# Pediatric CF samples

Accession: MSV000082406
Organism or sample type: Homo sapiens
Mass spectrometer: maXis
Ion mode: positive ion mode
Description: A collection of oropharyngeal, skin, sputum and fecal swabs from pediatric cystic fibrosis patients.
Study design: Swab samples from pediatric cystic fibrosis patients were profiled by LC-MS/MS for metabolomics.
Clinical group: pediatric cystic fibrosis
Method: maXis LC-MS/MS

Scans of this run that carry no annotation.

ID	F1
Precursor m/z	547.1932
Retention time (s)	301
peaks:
233.0777=128
337.1016=999
338.1063=280
$$$$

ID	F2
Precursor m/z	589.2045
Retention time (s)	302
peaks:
91.0494=63
149.0585=49
235.1253=54
261.1113=47
275.0877=488
276.0898=64
277.0941=64
337.1034=999
338.1071=283
349.1883=66
351.2156=40
$$$$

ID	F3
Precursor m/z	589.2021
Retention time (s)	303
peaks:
142.9350=128
149.1297=107
233.0899=116
234.8720=83
235.0941=83
275.0804=268
310.1109=83
337.1048=999
339.0972=124
419.2348=80
421.0032=91
475.1321=84
531.3027=87
571.3544=81
$$$$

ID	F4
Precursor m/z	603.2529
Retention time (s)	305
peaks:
259.0928=270
260.0938=61
261.1068=150
365.1334=999
366.1381=234
367.1398=91
$$$$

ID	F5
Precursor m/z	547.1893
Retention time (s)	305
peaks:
233.0782=139
261.1091=44
337.1015=999
338.1036=181
339.1055=69
$$$$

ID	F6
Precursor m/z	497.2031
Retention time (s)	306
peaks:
133.0977=46
175.1045=84
259.0910=999
260.0923=140
261.1073=678
262.1109=133
317.1316=62
377.1505=150
437.1785=156
438.1834=55
$$$$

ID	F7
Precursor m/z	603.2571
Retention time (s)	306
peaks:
259.0919=183
261.1068=134
365.1331=999
366.1354=160
$$$$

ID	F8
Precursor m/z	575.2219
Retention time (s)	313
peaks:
261.1068=576
337.1030=999
338.1062=226
365.1339=311
366.1322=58
$$$$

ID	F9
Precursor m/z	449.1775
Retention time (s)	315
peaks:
111.0392=66
123.0750=81
149.0895=150
160.9852=155
211.0599=91
227.1193=76
258.9896=65
269.1229=73
299.1459=69
319.0141=75
333.1950=80
375.1789=73
447.2817=132
449.1719=999
$$$$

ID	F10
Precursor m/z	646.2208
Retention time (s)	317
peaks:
140.0140=54
149.0562=318
150.0611=50
177.0242=201
193.0880=49
195.0373=70
237.1053=46
261.1082=91
332.1023=999
333.1037=166
335.1833=53
337.1020=415
338.1029=47
429.2359=53
$$$$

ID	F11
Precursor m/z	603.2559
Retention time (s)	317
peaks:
261.1079=199
289.1276=41
289.1786=45
291.1502=55
337.1043=177
365.1341=999
366.1357=213
601.3368=43
$$$$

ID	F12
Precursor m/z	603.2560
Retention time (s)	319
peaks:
261.1068=246
337.0994=84
365.1329=999
366.1350=173
367.1138=119
368.1243=41
$$$$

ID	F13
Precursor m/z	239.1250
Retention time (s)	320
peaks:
77.0346=191
79.0478=64
91.0519=98
94.0388=88
105.0292=999
106.0286=183
120.1107=70
145.9783=71
151.0629=60
156.9469=69
162.0879=62
179.0040=69
211.1261=63
215.0265=99
$$$$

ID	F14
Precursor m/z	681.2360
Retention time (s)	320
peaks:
337.1020=619
338.1039=85
365.1342=999
366.1363=180
367.1142=82
$$$$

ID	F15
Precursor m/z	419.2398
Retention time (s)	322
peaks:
95.0182=113
134.0348=137
153.0060=108
175.0703=94
178.0744=99
191.0741=101
233.0740=157
237.0722=102
245.1620=123
255.0528=103
352.1888=113
417.2134=97
417.2697=103
419.2354=999
$$$$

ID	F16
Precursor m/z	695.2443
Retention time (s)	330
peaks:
337.1075=91
353.0975=999
354.0998=167
365.1334=977
366.1360=248
$$$$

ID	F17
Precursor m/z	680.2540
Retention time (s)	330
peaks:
337.1030=150
353.0977=999
354.1012=86
365.1338=314
366.1358=79
$$$$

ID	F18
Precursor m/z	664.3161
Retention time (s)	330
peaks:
227.1383=54
337.1016=542
338.1084=63
353.0975=999
354.1019=134
$$$$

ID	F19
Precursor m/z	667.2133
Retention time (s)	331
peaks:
227.1418=43
337.1021=524
338.1052=71
353.0972=999
354.1009=175
549.2287=52
609.2480=75
$$$$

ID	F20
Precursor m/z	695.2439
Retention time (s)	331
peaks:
131.0820=42
337.0988=67
353.0969=999
354.0995=170
365.1336=939
366.1357=176
$$$$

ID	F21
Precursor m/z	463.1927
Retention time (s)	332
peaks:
99.0387=64
116.9621=53
176.9804=66
179.9926=51
223.1082=52
233.0732=100
247.0965=56
253.1329=49
259.1282=52
287.0839=56
347.1024=149
461.2515=70
461.2866=65
463.1898=999
$$$$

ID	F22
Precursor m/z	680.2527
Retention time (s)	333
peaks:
337.1012=477
338.1102=68
353.0978=235
365.1333=999
366.1381=189
$$$$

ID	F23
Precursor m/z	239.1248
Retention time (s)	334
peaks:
77.0330=99
105.0294=999
105.0649=53
106.0299=101
130.9991=59
157.0197=78
161.0400=75
163.0703=152
166.0851=82
202.0099=92
203.0817=55
237.1057=59
$$$$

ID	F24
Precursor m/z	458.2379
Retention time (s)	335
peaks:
87.0399=95
89.0536=121
105.0270=108
115.0339=104
137.0975=72
149.0556=999
163.0648=83
193.0833=125
233.0814=70
253.1403=85
261.1068=103
324.1309=72
377.2242=72
399.0661=85
$$$$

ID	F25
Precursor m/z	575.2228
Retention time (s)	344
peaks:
261.1066=562
262.1106=65
337.1016=999
338.1087=216
365.1334=657
366.1358=91
$$$$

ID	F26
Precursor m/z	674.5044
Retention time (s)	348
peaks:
106.0331=96
117.0875=232
133.0816=155
143.0843=91
149.0595=213
163.0730=615
175.1288=303
177.1088=127
221.1390=124
233.1671=144
337.0999=389
359.1461=117
365.1342=999
674.5072=156
$$$$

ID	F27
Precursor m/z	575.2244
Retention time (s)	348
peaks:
261.1075=557
262.1068=73
337.1022=999
338.1074=240
365.1331=359
366.1373=105
$$$$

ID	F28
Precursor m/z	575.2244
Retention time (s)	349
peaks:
245.1370=49
261.1068=399
337.1018=999
338.1059=252
365.1331=294
366.1392=69
$$$$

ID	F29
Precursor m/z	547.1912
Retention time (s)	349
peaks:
233.0743=162
335.0922=47
337.1021=999
338.1045=318
339.1087=73
$$$$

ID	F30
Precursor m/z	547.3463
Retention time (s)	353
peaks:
233.0765=124
337.1025=999
338.1044=158
339.1064=43
387.2395=40
$$$$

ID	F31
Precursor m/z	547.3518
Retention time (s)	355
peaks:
149.0565=40
233.0743=157
307.0905=273
307.2236=59
308.0939=52
337.1012=999
338.1077=147
$$$$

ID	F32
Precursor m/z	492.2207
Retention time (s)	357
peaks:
105.0294=406
149.0218=170
149.0562=999
150.0586=76
163.0716=399
193.0481=48
$$$$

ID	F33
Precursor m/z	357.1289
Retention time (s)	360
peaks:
81.0633=74
96.0564=61
105.0283=999
105.0642=64
107.0821=82
147.0415=546
148.0454=106
149.0572=352
163.0668=140
164.0711=67
191.0685=173
219.1088=66
258.0786=63
270.1055=65
$$$$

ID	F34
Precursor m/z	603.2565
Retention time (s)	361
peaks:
101.0577=75
227.1292=72
261.1063=286
337.1013=107
365.1320=999
366.1392=108
$$$$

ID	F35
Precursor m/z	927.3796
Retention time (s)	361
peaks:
177.0897=22
183.1180=27
185.1272=23
337.1038=26
365.2089=27
366.2078=31
426.2306=23
447.2623=19
807.3333=24
867.3723=133
868.3745=60
869.3570=23
923.0101=47
927.3817=999
$$$$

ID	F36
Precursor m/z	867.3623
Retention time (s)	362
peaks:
131.0838=116
199.1082=93
274.1904=116
289.1694=125
337.1009=134
367.2135=91
419.2693=101
490.0740=100
532.3170=136
553.3387=111
807.3541=189
808.3505=148
851.7883=106
867.3619=999
$$$$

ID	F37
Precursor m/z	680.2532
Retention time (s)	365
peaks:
337.1027=513
338.1065=60
365.1339=999
366.1355=202
$$$$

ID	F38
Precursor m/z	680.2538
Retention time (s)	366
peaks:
337.1033=502
338.1039=103
365.1337=999
366.1364=235
367.1392=42
$$$$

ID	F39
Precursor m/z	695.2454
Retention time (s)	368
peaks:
337.1019=276
338.1093=57
381.1290=999
382.1305=263
383.1318=47
$$$$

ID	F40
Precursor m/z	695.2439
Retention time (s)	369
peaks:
337.1023=307
338.1056=49
381.1283=999
382.1322=228
$$$$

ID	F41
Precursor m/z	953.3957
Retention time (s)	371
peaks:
311.1258=60
318.3032=66
321.2078=59
327.1801=59
351.2137=66
381.1283=84
437.2102=61
573.3455=54
641.2901=90
724.8460=59
738.4654=66
801.0172=57
893.4032=110
953.3931=999
$$$$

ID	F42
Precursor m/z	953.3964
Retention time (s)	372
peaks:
121.1079=68
129.0651=78
349.7021=70
442.7859=67
452.2525=84
458.2654=70
476.2420=68
571.1890=72
571.2953=68
703.3463=90
709.4163=84
893.3663=123
893.4132=101
953.3985=999
$$$$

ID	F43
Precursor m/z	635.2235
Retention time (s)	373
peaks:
193.0984=48
199.1397=72
318.3032=55
319.1827=86
321.1083=999
321.2076=99
322.1139=232
337.1053=253
338.1050=76
365.1349=65
369.1885=85
381.1284=60
409.2240=61
473.2031=65
$$$$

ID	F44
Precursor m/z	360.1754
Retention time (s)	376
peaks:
105.0289=999
106.0331=104
121.0236=579
133.0591=88
161.0543=89
163.0724=820
179.0640=204
190.9491=189
192.9451=71
208.9630=117
210.1640=48
259.1548=52
271.0926=54
341.1323=53
$$$$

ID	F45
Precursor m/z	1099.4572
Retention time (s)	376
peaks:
185.0711=52
255.1497=50
307.0825=61
315.1937=83
335.2082=55
337.1006=189
378.3058=58
487.2808=63
584.9839=54
658.3243=65
702.3471=59
755.4169=54
823.1785=53
1099.4559=999
$$$$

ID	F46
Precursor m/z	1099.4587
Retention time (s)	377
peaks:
95.0462=30
167.0928=27
184.1391=27
245.0936=27
269.1381=41
304.1852=50
314.1810=27
357.2177=33
365.1307=48
419.2538=33
658.3403=30
713.7584=28
1040.4402=40
1099.4623=999
$$$$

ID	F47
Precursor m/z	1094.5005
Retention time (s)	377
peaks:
95.0441=235
303.1692=251
337.1066=385
418.2520=297
477.2604=434
537.2877=523
538.2818=361
597.3115=999
657.3187=315
718.3547=379
777.3669=401
908.0001=235
957.4429=315
1018.4191=264
$$$$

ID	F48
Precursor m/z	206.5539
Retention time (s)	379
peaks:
105.0295=999
106.0373=90
124.0792=87
160.9876=363
161.9886=106
165.9727=64
178.9982=458
179.0432=56
181.0169=66
184.0000=72
197.0081=682
198.0105=159
201.0010=56
202.0072=177
$$$$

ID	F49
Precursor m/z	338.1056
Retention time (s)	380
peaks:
105.0292=999
106.0302=251
147.1120=149
149.0562=299
151.0609=121
152.0682=135
162.9799=153
216.0195=117
231.1320=199
238.9978=181
249.0372=113
$$$$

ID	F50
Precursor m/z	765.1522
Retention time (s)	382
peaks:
451.0347=359
452.0385=86
469.0468=999
470.0473=202
471.0392=81
$$$$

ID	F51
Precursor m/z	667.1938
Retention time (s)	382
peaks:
353.0762=999
354.0793=207
355.0717=70
373.2233=187
391.2334=72
$$$$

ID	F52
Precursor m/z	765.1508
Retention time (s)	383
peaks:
337.1029=44
451.0361=296
452.0415=57
469.0457=999
470.0512=173
471.0424=60
$$$$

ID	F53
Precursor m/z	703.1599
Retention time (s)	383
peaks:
149.0573=44
389.0461=187
390.0462=47
391.0453=71
407.0559=999
408.0579=188
409.0536=338
$$$$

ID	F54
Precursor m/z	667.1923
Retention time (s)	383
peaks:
337.1031=182
351.1190=203
352.1223=56
353.0758=999
354.0803=194
355.0728=86
373.2260=150
$$$$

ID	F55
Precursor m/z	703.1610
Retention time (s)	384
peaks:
149.0572=76
285.0596=44
389.0461=234
391.0450=99
407.0543=999
408.0585=210
409.0520=273
410.0527=62
$$$$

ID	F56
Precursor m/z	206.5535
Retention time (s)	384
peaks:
77.0447=131
81.0292=90
105.0301=999
105.0506=90
116.9952=95
160.9890=570
178.9982=310
179.0816=93
181.0045=73
189.0428=97
197.0087=474
201.0389=102
202.0116=414
203.0193=78
$$$$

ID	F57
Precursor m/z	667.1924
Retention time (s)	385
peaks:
149.0555=44
337.1022=999
338.1050=141
351.0826=52
351.1183=78
353.0757=383
354.0793=59
665.4371=65
$$$$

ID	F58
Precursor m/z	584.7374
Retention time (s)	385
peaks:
147.1135=121
149.0548=235
227.1244=340
267.1519=260
270.0992=118
329.0847=139
334.0976=159
337.0984=999
337.2717=226
399.2336=121
428.7177=145
429.2091=133
430.1372=136
497.1824=123
$$$$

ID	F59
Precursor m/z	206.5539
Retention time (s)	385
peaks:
71.9578=76
77.0322=91
84.9563=84
105.0286=999
105.0517=76
147.9830=151
160.9860=279
165.9933=197
178.9978=651
184.0016=153
197.0109=703
198.0118=77
199.0414=131
202.0129=210
$$$$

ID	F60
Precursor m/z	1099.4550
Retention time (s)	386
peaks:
175.1442=47
337.1019=132
339.0352=44
343.6682=46
473.0154=153
491.0264=313
492.0271=91
595.9212=51
658.3471=85
787.1401=99
1039.4658=45
1095.4850=44
1096.5051=49
1099.4546=999
$$$$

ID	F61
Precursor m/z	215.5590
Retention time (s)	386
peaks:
104.9442=58
105.0290=750
152.9837=50
160.9884=500
165.9890=63
174.1004=60
178.9989=516
184.0053=65
196.1499=51
197.0081=999
197.9940=53
198.0088=79
199.0437=103
202.0057=57
$$$$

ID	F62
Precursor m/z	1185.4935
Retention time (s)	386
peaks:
187.1180=34
228.1545=35
337.1021=151
461.2647=31
477.3141=32
531.2535=31
564.3094=46
670.0449=33
804.3962=35
883.3018=37
1125.4581=35
1180.5195=46
1181.5266=48
1185.4912=999
$$$$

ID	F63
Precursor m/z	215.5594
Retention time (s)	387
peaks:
105.0277=632
106.0359=117
116.9991=66
122.9442=43
130.0595=44
147.9797=54
160.9864=435
161.9946=52
165.9911=101
178.9982=616
179.9995=120
184.0016=214
197.0092=999
202.0132=232
$$$$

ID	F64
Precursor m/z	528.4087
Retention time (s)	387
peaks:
105.0275=79
133.0802=101
149.0564=110
157.0772=66
187.1463=71
245.0654=49
263.0736=80
264.0816=64
301.1018=80
306.0935=59
320.1066=55
371.1030=52
525.1718=999
526.1754=764
$$$$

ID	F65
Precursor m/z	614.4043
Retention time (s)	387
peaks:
252.2661=144
282.2766=999
283.2795=153
300.2837=45
337.1035=58
$$$$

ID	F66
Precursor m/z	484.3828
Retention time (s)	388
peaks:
105.0292=479
149.0563=999
150.0594=124
199.0410=44
225.0587=65
303.0700=64
326.1043=282
327.1065=73
329.0839=150
355.1008=196
356.1011=67
459.1276=522
460.1290=218
461.1263=105
$$$$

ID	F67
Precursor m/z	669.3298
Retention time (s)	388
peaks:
149.0589=50
271.0765=53
337.1045=253
338.1060=204
353.0788=536
354.0820=72
355.0715=52
355.2134=316
356.2177=79
373.2253=999
374.2266=121
391.2347=506
392.2362=102
669.3280=213
$$$$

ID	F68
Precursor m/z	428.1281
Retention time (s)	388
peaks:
105.0286=235
106.0321=46
149.0579=103
245.0312=113
263.0423=128
271.0692=999
272.0691=58
285.0611=77
289.0584=51
$$$$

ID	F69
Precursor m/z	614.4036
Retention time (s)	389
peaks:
133.0836=71
149.0566=137
252.2674=87
264.2660=57
282.2767=999
283.2778=280
337.1005=110
355.1016=67
359.1967=52
$$$$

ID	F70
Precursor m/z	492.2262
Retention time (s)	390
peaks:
105.0305=83
149.0552=222
334.0939=999
335.0973=94
389.0909=49
475.1056=151
476.1130=43
489.3367=230
490.3476=68
$$$$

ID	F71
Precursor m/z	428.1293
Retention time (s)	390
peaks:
105.0303=339
105.0635=90
149.0540=265
210.0524=161
245.0361=175
249.0460=102
255.1539=97
259.0719=121
263.0417=345
271.0693=999
272.0710=125
285.0656=142
373.0733=121
393.2360=103
$$$$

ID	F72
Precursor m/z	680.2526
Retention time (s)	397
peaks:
337.1035=439
338.1059=74
365.1337=999
366.1369=276
367.1384=42
$$$$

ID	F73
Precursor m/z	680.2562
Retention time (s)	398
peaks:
337.1039=473
338.1049=67
351.1173=43
365.1333=999
366.1349=267
$$$$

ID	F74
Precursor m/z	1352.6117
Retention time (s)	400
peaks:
184.0665=197
337.0976=527
351.1109=212
365.1313=246
735.3715=372
855.4291=451
856.4022=202
915.4301=244
916.4319=334
975.4755=192
976.4645=219
1155.5283=286
1275.5946=318
1352.6084=999
$$$$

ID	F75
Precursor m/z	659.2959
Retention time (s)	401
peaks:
149.0569=127
163.0734=70
289.1137=109
337.1023=117
345.1776=999
346.1805=134
$$$$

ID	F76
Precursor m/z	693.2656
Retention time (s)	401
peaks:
177.1061=41
351.1173=703
352.1208=139
365.1343=999
366.1388=221
$$$$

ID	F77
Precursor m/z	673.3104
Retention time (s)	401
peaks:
149.0565=48
163.0706=88
289.1145=45
345.1777=999
346.1820=136
351.1185=141
$$$$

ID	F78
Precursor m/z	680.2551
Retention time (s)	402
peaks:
337.1033=217
338.1065=50
351.1179=999
352.1222=217
365.1340=395
366.1366=96
$$$$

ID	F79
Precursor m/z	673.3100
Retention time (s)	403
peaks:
133.0827=143
147.0797=41
149.0573=160
163.0704=218
177.1111=80
247.2076=55
289.1101=54
345.1777=999
346.1805=145
351.1162=118
365.1341=68
$$$$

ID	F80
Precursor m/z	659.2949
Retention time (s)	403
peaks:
121.0642=85
133.0833=135
149.0563=243
163.0696=141
177.1096=81
247.2056=118
289.1136=113
291.2301=112
319.2243=48
335.1203=54
337.1028=173
345.1775=999
346.1785=138
351.1166=112
$$$$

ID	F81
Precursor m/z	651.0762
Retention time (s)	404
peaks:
133.0817=102
177.1082=56
247.2030=44
291.2284=48
337.1018=999
338.1045=168
$$$$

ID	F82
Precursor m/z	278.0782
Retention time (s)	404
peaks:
105.0299=449
106.0327=116
111.0749=145
118.9995=143
128.0002=104
149.0573=208
160.9908=119
163.0240=194
179.0006=125
181.0344=147
197.0106=190
210.9647=133
215.0194=778
224.1256=999
$$$$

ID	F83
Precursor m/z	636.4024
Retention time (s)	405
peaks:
89.0555=197
131.0648=171
133.0820=999
146.0905=164
165.0865=154
175.0932=175
177.1086=684
221.1365=186
247.2018=355
291.2300=537
319.2223=160
407.2035=198
451.2291=283
495.2540=178
$$$$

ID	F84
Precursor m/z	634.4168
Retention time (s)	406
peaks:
89.0544=220
121.0629=215
133.0813=999
165.0870=279
175.0933=234
177.1086=898
188.1005=179
221.1364=335
247.2009=408
283.1723=210
291.2270=653
292.2317=191
319.2225=226
451.2274=329
$$$$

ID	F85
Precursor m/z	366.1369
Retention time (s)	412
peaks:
105.0307=465
163.0807=100
164.0774=141
164.9779=98
180.9887=52
207.0774=72
217.0674=102
219.0082=114
229.0927=70
234.9984=68
243.0971=73
249.0575=52
255.0464=78
366.1383=999
$$$$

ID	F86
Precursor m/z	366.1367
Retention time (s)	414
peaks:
105.0291=541
105.0670=148
106.0321=176
119.0824=120
137.0254=221
187.1470=84
197.0108=140
215.0161=218
216.0267=143
233.0267=114
366.1371=999
$$$$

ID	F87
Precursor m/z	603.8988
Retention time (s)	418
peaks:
89.0554=327
121.0602=268
133.0819=999
147.0757=174
165.0886=352
175.0927=166
177.1090=737
221.1364=280
247.2027=755
261.1071=310
291.2290=914
292.2330=161
341.3019=153
365.1336=557
$$$$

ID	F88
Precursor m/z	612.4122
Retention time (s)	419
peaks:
89.0555=210
121.0601=221
133.0825=999
165.0874=309
175.0934=165
177.1092=779
221.1349=282
247.2026=566
283.1724=162
291.2286=916
292.2344=146
451.2307=180
603.8979=194
612.4112=185
$$$$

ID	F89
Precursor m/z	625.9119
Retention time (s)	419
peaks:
89.0543=187
121.0613=162
131.0656=190
133.0814=999
165.0870=318
175.0959=175
177.1079=527
221.1340=211
247.2004=425
283.1734=203
291.2285=845
292.2323=207
592.3522=387
592.8475=181
$$$$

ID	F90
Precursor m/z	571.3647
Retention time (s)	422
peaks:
89.0536=305
121.0622=253
133.0818=941
149.0566=999
150.0596=228
165.0880=266
177.1088=538
193.0826=322
221.1353=195
247.2024=516
291.2292=672
365.1348=366
407.2029=141
451.2286=221
$$$$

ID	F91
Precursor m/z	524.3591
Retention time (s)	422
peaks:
105.0292=288
133.0818=139
163.0715=525
164.0761=61
177.1091=81
247.2028=78
291.2304=90
293.1178=87
354.1356=824
355.1388=220
383.1293=70
487.1573=999
488.1604=447
489.1586=201
$$$$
